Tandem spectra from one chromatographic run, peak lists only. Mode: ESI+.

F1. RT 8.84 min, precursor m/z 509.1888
<MZ>117.9331 129.9841 145.0440 172.1093 182.9442 208.8881 209.0751 215.0805 238.8991 260.8025 381.3384 397.2314 398.2379 469.3322 469.3661 488.4598 507.3317 507.4299</MZ>
<y>520 534 619 478 478 492 647 591 577 534 562 619 661 549 492 619 999 577</y>

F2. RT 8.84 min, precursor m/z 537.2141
<MZ>111.0299 112.0494 129.9869 136.1144 142.0585 158.9633 255.0967 266.9777 282.2736 330.2544 330.8189 369.2092 422.2575 469.3315 482.7757 488.8162 534.8084 535.3126</MZ>
<y>569 680 596 527 735 999 722 722 527 527 527 805 583 610 707 722 777 583</y>

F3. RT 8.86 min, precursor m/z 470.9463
<MZ>116.0526 128.1432 129.9842 155.0265 171.0029 172.1155 173.1210 181.9531 197.9752 226.2116 275.1678 286.0404 313.1652 316.9948 337.1641 467.8089 469.3244 469.3949</MZ>
<y>823 290 180 96 87 999 114 105 100 103 112 114 153 103 110 148 89 185</y>

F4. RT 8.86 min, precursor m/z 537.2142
<MZ>197.9724 211.1302 226.9576 253.1594 266.1635 282.2759 283.2858 301.2078 313.1793 313.2110 337.1531 344.9821 371.1641 378.2878 426.8075 534.3718 534.8112 535.3928</MZ>
<y>624 687 609 687 640 781 796 609 702 827 640 640 624 968 609 999 749 905</y>

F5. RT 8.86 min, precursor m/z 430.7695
<MZ>125.1296 158.9606 161.1371 184.8912 224.0525 226.9583 233.1854 283.1820 311.1222 311.2948 312.2944 344.2210 367.7288 368.3855 389.2789 399.1700 415.1125 417.2767</MZ>
<y>282 877 202 257 190 202 80 159 202 999 221 153 172 208 135 159 276 165</y>

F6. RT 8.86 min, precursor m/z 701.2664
<MZ>159.9745 172.1031 175.9548 178.1661 226.8886 226.9493 247.1596 258.2900 326.1529 376.2119 403.2522 478.2828 479.2617 589.3909 591.3679 592.3950 640.4493 657.3885</MZ>
<y>359 327 327 314 320 999 352 327 352 339 487 339 461 621 339 512 474 429</y>

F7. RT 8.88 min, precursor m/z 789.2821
<MZ>124.0865 130.1603 189.0927 207.1028 226.9552 233.0781 235.0989 251.0925 261.0763 279.0864 505.2822 618.4093 678.4467 729.5234 730.5467 786.5721 787.5248 787.5816</MZ>
<y>290 325 302 637 474 980 334 395 344 999 509 353 309 713 385 366 385 350</y>

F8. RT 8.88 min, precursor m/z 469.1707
<MZ>116.0519 128.9478 158.9670 162.0483 172.1145 173.1190 175.0824 180.0470 204.0906 208.0763 226.9434 242.2689 279.1112 327.3480 329.1706 466.5537 466.8418 467.3193</MZ>
<y>362 235 204 214 999 240 229 235 229 204 214 224 280 260 224 204 229 245</y>

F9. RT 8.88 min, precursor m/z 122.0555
<MZ>105.0607 106.0642 107.0730 107.1003</MZ>
<y>195 999 601 130</y>

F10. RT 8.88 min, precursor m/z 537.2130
<MZ>121.9049 129.9873 133.0894 135.0667 201.1640 238.0434 282.2757 310.3300 318.7911 371.1572 378.3080 385.1714 438.2950 467.3193 469.3275 470.3100 525.3591 535.3669</MZ>
<y>676 691 937 661 599 691 599 630 661 645 630 630 645 722 630 615 615 999</y>

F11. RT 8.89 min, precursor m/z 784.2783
<MZ>120.0180 122.0951 123.0955 124.0835 158.9637 223.0977 235.0985 261.0697 279.0869 505.2851 546.8511 607.4029 617.3918 674.4603 729.5175 781.1837 781.5163 782.1950</MZ>
<y>93 999 126 93 102 88 99 138 227 114 96 109 114 87 129 368 97 176</y>

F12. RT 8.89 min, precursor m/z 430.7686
<MZ>158.9632 171.1231 176.9042 182.8863 184.8928 186.0816 217.0539 225.9428 226.9461 311.3008 311.3336 311.3687 312.2963 315.1696 339.8929 387.2287 405.1978 428.3070</MZ>
<y>999 379 372 306 357 350 387 357 306 583 248 314 306 372 299 306 248 328</y>

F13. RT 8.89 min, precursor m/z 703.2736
<MZ>156.9833 158.9627 226.9519 250.1385 258.1434 280.9964 284.2688 312.2825 325.2017 375.1865 387.2561 463.2836 531.3759 543.1572 591.3848 700.4607 701.4078 701.5065</MZ>
<y>217 832 772 250 240 222 259 217 264 402 264 254 240 240 356 240 310 999</y>

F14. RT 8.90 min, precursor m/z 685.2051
<MZ>107.9667 135.0037 213.0195 221.0857 226.9477 242.8412 268.2548 305.1497 341.0202 361.2077 415.0466 463.2087 513.1028 573.3564 577.3645 642.3654 649.1579 683.5670</MZ>
<y>632 708 645 658 898 607 645 632 645 607 620 594 632 620 734 607 683 999</y>

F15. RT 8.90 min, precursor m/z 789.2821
<MZ>122.0994 130.1591 159.0793 187.0735 189.0890 208.1098 226.9528 235.0949 251.0936 261.0784 261.1183 279.0833 505.2780 617.3983 618.4010 677.4234 729.5252 786.5787</MZ>
<y>336 357 385 618 343 422 388 453 340 546 367 999 422 587 446 464 951 347</y>

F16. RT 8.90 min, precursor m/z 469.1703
<MZ>116.0543 128.1394 129.9891 170.9948 172.0061 172.1145 173.1111 198.9841 199.0318 208.0725 261.1279 270.0212 286.0434 305.1056 329.1717 396.1526 398.7158 467.3535</MZ>
<y>316 200 212 221 183 999 179 171 208 146 175 146 200 171 133 166 175 171</y>

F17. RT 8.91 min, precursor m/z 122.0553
<MZ>105.8922 106.0642 106.8446 107.0729 108.0784 108.9533 120.0753</MZ>
<y>209 945 256 999 403 410 364</y>

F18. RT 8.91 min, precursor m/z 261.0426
<MZ>172.0478 232.1072 244.1052 245.0982 245.1184 247.1340 247.9074 248.1143</MZ>
<y>722 722 914 956 680 850 106 999</y>

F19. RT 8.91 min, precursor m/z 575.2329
<MZ>107.9691 109.9718 125.0959 130.1570 155.0658 173.0727 234.1554 243.9342 253.1303 264.2084 295.1891 334.1794 371.1709 403.2313 463.3033 464.2845 509.3452 571.8610</MZ>
<y>494 526 463 526 515 463 484 473 484 620 894 631 999 463 863 673 505 484</y>

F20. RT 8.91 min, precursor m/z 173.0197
<MZ>103.0584 130.0593 142.0660 144.0752 145.0729 146.0835 148.1409 154.0612 155.0633 156.0811 158.0919 158.8383 159.0943 160.0947</MZ>
<y>693 488 159 556 488 397 193 397 545 443 511 636 999 420</y>

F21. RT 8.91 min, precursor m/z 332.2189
<MZ>122.0934 129.9845 149.0555 158.0967 228.0918 240.2637 241.2682 242.2771 249.9139 259.1345 265.1442 301.1760 315.1788 316.7567</MZ>
<y>424 373 373 414 434 999 383 394 484 444 484 333 696 111</y>

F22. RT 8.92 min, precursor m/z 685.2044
<MZ>158.9633 174.9336 226.9493 227.0253 268.9944 279.1656 281.0643 287.1598 353.1198 360.0350 367.3223 449.1795 511.3085 577.3362 648.3651 683.4224 683.4720 683.6307</MZ>
<y>963 590 734 734 578 699 614 578 578 758 578 578 602 662 638 999 891 722</y>

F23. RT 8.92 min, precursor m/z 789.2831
<MZ>122.0945 161.0919 177.0862 189.0930 205.0834 207.1006 226.9519 235.0963 252.0889 279.0847 617.4003 618.3824 618.4224 727.5410 729.5276 730.5160 786.5726 787.5724</MZ>
<y>473 526 415 469 382 571 518 440 374 847 485 358 567 382 797 386 444 999</y>

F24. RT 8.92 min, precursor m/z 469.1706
<MZ>116.0513 116.0816 129.9834 148.9531 158.9612 161.8166 172.1142 268.8345 295.0720 307.8503 329.1656 359.7065 371.1467 386.1691 399.7167 423.1577 423.2314 438.9753</MZ>
<y>825 228 369 302 295 282 999 221 255 275 342 261 228 255 235 288 342 282</y>

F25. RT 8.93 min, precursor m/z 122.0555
<MZ>97.9289 106.0656 107.0714 120.0793</MZ>
<y>244 595 999 297</y>

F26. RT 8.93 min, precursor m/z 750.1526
<MZ>129.9886 251.0867 352.0659 521.2137 575.3645 653.3206 655.3159 685.4322 693.3474 694.3522 695.3477 696.3369 709.3772 710.3851 711.3802 712.3781 713.3687 747.4822</MZ>
<y>72 71 49 54 65 60 66 58 129 170 223 52 999 342 417 255 63 63</y>

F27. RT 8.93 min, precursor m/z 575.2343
<MZ>130.1588 135.0033 158.9658 179.0935 243.1539 253.1359 289.1701 296.2013 306.2599 399.2433 463.3020 464.2910 469.3228 509.3606 511.2140 572.6257 573.3821 573.4200</MZ>
<y>509 440 430 449 469 579 459 420 409 449 409 440 430 430 440 569 999 559</y>

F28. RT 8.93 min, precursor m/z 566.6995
<MZ>122.0917 123.0979 124.0847 158.9667 226.9487 235.0357 240.9554 275.1531 281.1678 299.1338 314.0905 436.3147 468.3532 469.3409 563.3736 563.4789 564.3798 564.6193</MZ>
<y>496 356 286 999 922 356 272 265 265 314 370 272 468 300 761 335 314 356</y>

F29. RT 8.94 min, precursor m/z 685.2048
<MZ>125.9405 158.9671 208.9339 218.9386 227.0012 244.0421 272.1371 286.0107 298.2805 359.1968 362.9333 462.3506 537.4623 577.3497 647.0122 657.1361 681.4329 683.4344</MZ>
<y>563 609 563 540 609 540 540 620 999 666 655 597 563 689 597 609 689 643</y>

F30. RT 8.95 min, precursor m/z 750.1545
<MZ>181.8205 360.2047 446.2817 489.1967 631.4366 653.3259 655.3220 693.3505 694.3444 695.3387 696.3542 708.5850 709.3742 710.3798 711.3754 712.3790 748.5167 748.5261</MZ>
<y>47 51 51 55 59 56 67 210 133 133 53 59 999 489 527 250 74 64</y>

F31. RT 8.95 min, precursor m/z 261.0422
<MZ>204.0917 206.1298 228.1000 247.0924 248.1227 259.1111</MZ>
<y>563 450 619 999 506 422</y>

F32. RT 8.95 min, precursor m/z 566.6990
<MZ>122.0973 132.9873 158.9638 177.9101 226.9492 281.2977 287.1967 293.3477 310.3239 311.2993 488.2878 497.1544 500.5551 503.3108 533.8188 563.3770 563.8688 564.3806</MZ>
<y>439 245 999 194 525 271 177 177 194 215 172 172 177 181 177 207 280 573</y>

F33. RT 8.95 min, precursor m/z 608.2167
<MZ>129.9870 184.0683 191.1476 255.2252 277.0081 288.9803 301.0324 317.0501 318.0604 334.0860 335.0591 336.0721 339.1493 495.2569 564.2465 565.2660 576.8815 605.4157</MZ>
<y>469 378 416 356 378 393 356 424 371 386 999 567 356 378 431 727 386 500</y>

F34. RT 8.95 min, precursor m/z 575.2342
<MZ>147.0884 168.9365 209.1180 216.9202 241.9603 279.2885 287.1307 351.1662 371.1618 372.1747 402.1873 410.1412 468.0987 477.2982 506.3517 541.3128 573.3912 573.4088</MZ>
<y>506 780 588 684 506 671 643 520 999 671 616 520 534 506 684 506 671 588</y>

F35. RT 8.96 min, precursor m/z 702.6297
<MZ>158.9618 159.9660 192.0044 226.9469 232.8984 273.1196 291.0988 293.1330 311.2958 320.1046 369.1820 430.9307 503.4894 633.4305 663.4368 666.4443 669.4637 700.4312</MZ>
<y>523 301 238 999 243 285 238 233 254 248 248 233 285 259 301 254 291 386</y>

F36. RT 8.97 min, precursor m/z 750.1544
<MZ>226.9519 402.1880 487.1886 488.1993 521.2186 631.4171 654.3121 655.3145 685.4281 693.3409 694.3521 695.3395 696.3497 709.3743 710.3752 711.3713 712.3745 713.3805</MZ>
<y>50 44 71 54 83 90 43 61 75 247 165 58 96 999 599 576 191 43</y>

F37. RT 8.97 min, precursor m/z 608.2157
<MZ>142.0132 142.9373 147.8230 191.1365 226.9571 300.0341 311.9385 316.0515 317.0485 333.0612 335.0613 389.4058 467.1386 523.2214 564.2723 565.2638 605.4069 606.4199</MZ>
<y>186 218 174 206 218 321 206 254 396 293 678 182 226 206 234 999 396 250</y>

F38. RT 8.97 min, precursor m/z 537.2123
<MZ>122.0950 128.9534 129.9898 158.9647 185.0767 198.9748 215.0801 286.9536 331.2057 379.0481 388.1108 423.2632 471.3292 485.1216 504.3289 528.2321 534.4071 535.3918</MZ>
<y>306 285 510 226 290 226 242 220 231 274 242 387 242 247 306 311 226 999</y>

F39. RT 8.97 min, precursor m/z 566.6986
<MZ>122.0950 150.1357 158.9612 159.9633 172.1149 226.9487 227.9585 310.3096 311.2885 353.2800 421.3901 467.3192 534.6141 563.3725 563.4224 563.5595 564.3790 565.1172</MZ>
<y>283 273 731 224 185 945 195 219 283 229 234 185 214 999 190 200 526 278</y>

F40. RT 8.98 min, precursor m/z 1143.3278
<MZ>158.9635 219.1748 220.1770 226.9489 242.9239 259.1653 284.9310 294.9450 375.1522 421.1532 439.1388 457.8165 645.3825 737.0175 760.5937 784.5187 921.5594 1000.4747</MZ>
<y>629 592 604 999 567 530 567 543 543 592 653 641 530 543 530 579 875 567</y>

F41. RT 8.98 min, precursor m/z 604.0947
<MZ>115.1077 237.1001 265.9602 296.2830 299.0249 301.0197 315.0532 316.0561 317.0494 333.0646 334.0720 335.0639 413.0360 474.4670 509.2081 563.2662 564.2711 565.2600</MZ>
<y>162 435 205 168 322 302 999 444 470 600 196 825 188 157 174 734 191 822</y>

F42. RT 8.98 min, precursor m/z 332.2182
<MZ>112.9611 119.0833 156.1824 197.9682 203.8556 224.1373 239.0679 240.2686 301.1608</MZ>
<y>500 431 454 352 57 363 477 999 318</y>

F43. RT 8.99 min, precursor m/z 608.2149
<MZ>129.9866 184.8904 191.1373 226.9540 237.1055 299.0208 301.0218 315.0509 317.0525 319.0318 333.0641 334.0716 335.0671 523.2189 565.2695 605.4113 606.3962 606.4652</MZ>
<y>349 313 618 349 289 404 305 281 801 432 369 293 999 289 697 357 440 285</y>

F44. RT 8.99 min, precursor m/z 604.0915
<MZ>129.9822 237.1034 265.9569 299.0172 315.0544 317.0492 318.0475 333.0626 334.0737 335.0651 521.2194 522.2264 549.2408 563.2685 564.2670 565.2692 566.2797 601.4396</MZ>
<y>326 287 211 422 824 299 250 559 238 250 350 284 238 999 504 824 214 235</y>

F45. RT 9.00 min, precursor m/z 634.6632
<MZ>109.1024 129.9838 158.9626 159.9669 161.0980 197.8729 226.9490 241.0414 292.9112 311.2925 326.3194 364.2155 424.2465 476.3068 599.8984 618.7289 631.4201 632.5602</MZ>
<y>225 177 284 240 181 155 999 147 192 155 188 192 147 151 151 162 206 188</y>

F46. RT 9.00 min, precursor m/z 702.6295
<MZ>95.0859 118.0798 122.0942 135.0863 135.1719 158.9622 191.1336 207.1108 226.9468 282.8149 286.1358 304.1467 362.9168 418.2528 434.2931 669.4360 699.4564 699.9694</MZ>
<y>201 206 336 197 201 500 269 206 999 193 319 298 273 218 201 197 201 222</y>

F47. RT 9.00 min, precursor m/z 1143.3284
<MZ>145.9559 158.9619 219.1740 226.9520 261.8508 270.9789 294.9386 311.3025 362.7736 385.1208 396.1837 430.9065 478.3113 508.2921 563.5309 583.8619 620.3093 795.5501</MZ>
<y>504 412 431 999 504 431 477 449 495 467 477 605 422 412 440 504 431 467</y>

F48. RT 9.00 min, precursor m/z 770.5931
<MZ>108.0775 116.0556 122.0972 129.9883 158.9623 226.9492 233.0864 238.0626 290.0501 335.2152 362.9145 400.9314 430.9187 470.2796 511.3344 703.5162 755.2784 767.9719</MZ>
<y>191 198 168 262 782 999 213 172 176 172 471 180 202 198 161 187 165 180</y>

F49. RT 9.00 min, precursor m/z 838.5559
<MZ>145.9535 158.9623 190.0181 198.9859 216.9199 218.9178 226.9467 227.9635 239.2094 257.7190 362.9199 430.9119 459.2184 470.3357 505.1649 805.6247 834.5836 835.5843</MZ>
<y>95 265 79 79 102 100 999 93 93 88 148 169 79 81 86 79 103 127</y>

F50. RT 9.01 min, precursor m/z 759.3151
<MZ>173.0827 177.1143 216.9270 226.9472 294.9312 305.0832 346.0932 368.3637 385.8828 405.1779 461.4005 535.3071 591.3718 623.3168 647.4316 756.5499 757.4727 757.5330</MZ>
<y>509 548 500 568 480 460 460 460 480 460 460 568 480 480 999 656 519 822</y>

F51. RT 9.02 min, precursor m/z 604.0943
<MZ>158.9632 184.1687 191.1399 225.0688 243.9246 271.0739 299.0223 301.0280 315.0534 317.0516 333.0642 334.0680 335.0599 505.1669 537.3715 563.2674 564.2794 565.2689</MZ>
<y>207 170 262 173 194 170 537 225 743 432 999 210 500 157 197 900 274 188</y>

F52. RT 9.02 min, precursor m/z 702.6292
<MZ>107.0723 122.0962 135.9951 158.9624 160.1326 185.1288 216.9266 218.0331 226.9503 276.1581 286.1845 288.1089 306.1595 322.1420 362.9288 394.2372 669.4672 699.5970</MZ>
<y>141 203 128 146 107 119 121 107 999 105 121 105 114 119 262 128 107 123</y>

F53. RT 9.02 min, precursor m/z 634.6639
<MZ>122.0976 158.9630 226.9497 228.9502 231.9371 238.1803 240.1255 283.2602 393.2380 417.2996 474.3197 521.3144 530.3540 532.4003 574.0041 577.3707 603.3621 631.2751</MZ>
<y>135 661 999 141 147 129 138 220 135 173 212 153 165 138 150 132 132 135</y>

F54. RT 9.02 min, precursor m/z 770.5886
<MZ>108.0762 134.9989 138.1622 158.9619 186.1271 194.1149 226.9492 227.9599 228.9491 234.1064 294.9392 317.0327 362.9273 374.1555 412.1602 422.2513 447.9073 505.3458</MZ>
<y>126 135 149 465 135 146 999 132 210 132 138 129 408 155 135 152 178 149</y>

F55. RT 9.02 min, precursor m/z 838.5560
<MZ>106.9517 149.0578 158.9652 178.9953 216.9237 226.9506 270.1616 294.9377 341.1618 362.9230 437.8176 457.2094 484.0018 498.9128 499.8443 565.1360 670.4289 835.8350</MZ>
<y>130 135 516 144 132 999 135 279 144 607 130 130 146 135 135 135 132 144</y>

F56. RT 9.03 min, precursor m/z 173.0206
<MZ>116.0646 117.0401 117.0617 130.0569 131.0598 142.0658 143.0592 144.0799 145.0778 152.0518 156.0764 157.0846 158.0942 159.0931 160.0987 170.0875</MZ>
<y>407 398 427 369 301 398 184 369 999 359 427 184 349 708 495 407</y>

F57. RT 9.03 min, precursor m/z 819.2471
<MZ>109.1112 127.0893 129.9934 135.0035 204.1093 226.9478 231.0987 242.9224 259.0941 277.1018 288.1454 305.0980 323.1079 649.7912 759.5065 816.1354 816.5649 817.5952</MZ>
<y>375 470 448 404 389 588 808 492 999 433 463 485 837 426 690 463 580 793</y>

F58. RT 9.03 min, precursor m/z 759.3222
<MZ>150.9763 158.9652 162.9379 197.9597 216.9168 226.9436 298.9210 350.1981 471.0975 518.2999 574.9821 608.4092 644.4245 647.4351 649.4528 703.0507 756.5214 757.5140</MZ>
<y>506 977 632 563 781 724 551 517 574 528 540 574 816 999 666 563 574 965</y>

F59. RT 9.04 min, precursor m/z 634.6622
<MZ>107.9710 158.9634 161.1066 226.9505 227.9660 242.1164 245.0798 269.3254 312.3026 362.9185 409.1785 410.1918 420.2903 475.3399 521.2955 521.3065 530.3840 614.3495</MZ>
<y>158 683 172 999 226 155 158 183 183 216 237 162 155 172 255 183 162 162</y>

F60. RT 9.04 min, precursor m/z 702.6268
<MZ>118.1195 121.9397 122.0972 158.9630 199.9964 226.9502 229.9958 242.9192 262.1489 306.1951 362.1886 431.9085 439.1899 505.3292 545.3936 669.4776 669.9913 700.4776</MZ>
<y>126 131 206 702 121 999 123 116 116 126 136 116 141 141 121 174 146 186</y>

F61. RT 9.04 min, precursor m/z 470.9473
<MZ>116.0511 129.9848 144.0755 172.1146 173.0651 173.1131 186.8910 190.0660 270.8464 284.0297 286.0347 385.2054 385.3030 388.7368 391.2169 425.3117 469.2967 469.3834</MZ>
<y>999 219 219 983 166 219 240 171 214 299 171 155 283 166 144 134 214 379</y>

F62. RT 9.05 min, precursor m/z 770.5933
<MZ>108.0289 108.0814 158.9635 163.8312 184.1098 186.1272 190.1483 226.9504 265.9619 312.1373 362.9287 434.3566 437.2192 444.2723 447.9001 549.2723 589.3853 727.4839</MZ>
<y>130 119 183 114 130 114 125 999 196 122 262 117 130 132 142 114 119 163</y>

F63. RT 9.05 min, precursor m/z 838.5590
<MZ>115.0401 121.0665 135.0016 158.9658 177.1446 226.9509 248.0896 270.9218 281.0589 293.1925 362.9243 430.9124 447.9061 520.9553 548.8386 566.8785 751.4539 770.5604</MZ>
<y>104 96 86 312 86 999 94 110 108 88 577 183 94 88 92 126 92 90</y>

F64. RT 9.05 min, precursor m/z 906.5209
<MZ>150.9816 158.9660 220.1017 226.1605 226.9492 296.1683 321.2254 349.1334 362.9207 376.1035 423.1862 430.9194 518.3692 567.0743 727.4624 902.6165 903.5969 904.6118</MZ>
<y>102 159 106 106 999 152 117 150 225 102 123 121 106 125 106 129 119 129</y>

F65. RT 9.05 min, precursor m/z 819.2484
<MZ>135.0039 161.1075 213.0892 226.9544 242.9176 259.0950 260.1012 305.0979 355.0764 391.2838 418.2811 749.3712 759.5128 760.4999 815.5215 816.5569 817.5753 817.6791</MZ>
<y>348 337 308 999 411 382 411 514 285 297 308 342 565 405 388 400 697 354</y>

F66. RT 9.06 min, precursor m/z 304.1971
<MZ>148.1092 158.0365 172.1129 208.0723 212.2357 213.2333 220.0952 272.9987 274.1608 275.1536 286.8637 289.1673 301.2897</MZ>
<y>233 201 159 159 999 271 168 93 163 201 23 70 275</y>

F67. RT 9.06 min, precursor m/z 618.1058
<MZ>153.8931 219.0888 279.0033 299.0226 314.9206 315.0549 315.7299 316.0565 317.0503 318.0435 333.0632 334.0746 335.0577 521.2177 522.2260 523.2183 524.2256 579.3333</MZ>
<y>117 122 111 175 113 793 120 111 193 117 999 337 354 600 286 399 122 113</y>

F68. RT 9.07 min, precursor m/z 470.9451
<MZ>116.0521 126.1286 158.9661 172.1130 174.1098 181.0810 194.0068 210.9907 226.9418 245.0292 322.0527 371.1667 385.2435 386.2207 395.1467 440.2531 469.3247 469.3755</MZ>
<y>999 261 231 969 455 358 403 239 239 477 216 283 253 194 194 306 291 216</y>

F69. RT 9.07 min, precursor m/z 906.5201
<MZ>158.9636 213.1238 226.9502 239.0873 294.9387 298.9691 304.1187 307.1145 331.7903 331.8194 349.1299 362.9263 366.9150 430.9090 432.9091 566.1206 566.8883 630.3503</MZ>
<y>422 244 999 240 338 213 231 231 280 258 218 213 213 404 289 262 271 244</y>

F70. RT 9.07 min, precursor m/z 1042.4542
<MZ>129.8527 158.9621 226.9502 227.9582 255.2243 265.9654 294.9449 362.9217 430.9176 434.2071 449.3913 466.2116 467.0887 498.8920 502.8881 556.8629 702.8766 930.6237</MZ>
<y>185 231 999 191 142 173 148 555 611 170 151 139 130 179 130 136 130 148</y>

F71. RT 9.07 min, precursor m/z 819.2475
<MZ>121.0618 135.0082 158.9625 199.0822 213.0923 226.9461 243.9309 266.1138 271.1505 305.1035 323.1121 362.1558 647.3768 759.5001 760.5086 761.4769 816.5448 817.5687</MZ>
<y>335 387 412 367 361 999 354 374 335 702 574 483 432 509 393 387 748 535</y>

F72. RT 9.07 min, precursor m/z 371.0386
<MZ>240.0114 255.2370 268.2708 269.9980 282.2708 305.1713 324.3291 325.3256 354.3296 368.3728 368.4116 369.4217</MZ>
<y>190 146 267 267 379 336 870 379 250 336 999 336</y>

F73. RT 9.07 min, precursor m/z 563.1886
<MZ>121.1056 132.9877 153.9845 158.9616 162.9379 164.9204 218.8480 226.9500 254.9414 384.8607 473.3293 505.3414 560.3118 560.3948 560.5112 561.3969 561.4610 561.5176</MZ>
<y>196 204 139 208 179 188 171 999 139 147 188 139 163 163 224 257 167 216</y>

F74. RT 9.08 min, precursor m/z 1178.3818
<MZ>158.9648 201.2391 226.9482 227.9493 265.9645 295.9484 320.7646 352.8998 362.9285 363.9246 379.9180 430.9162 465.2151 498.8995 596.2893 634.8604 770.8526 911.8188</MZ>
<y>420 225 999 256 256 287 277 241 328 220 241 538 225 466 266 302 323 251</y>

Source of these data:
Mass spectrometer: maXis
Sample: method: Bruker maXis qTOF, C18, positive ESI, data-dependent MS/MS; extract: methanol; material: 8,8-Dimethyl-10H-pyrano[2,3-f]chromen-2,9-dione; run type: standard
Dataset: Pretwick Phytochemical Library (NIH)
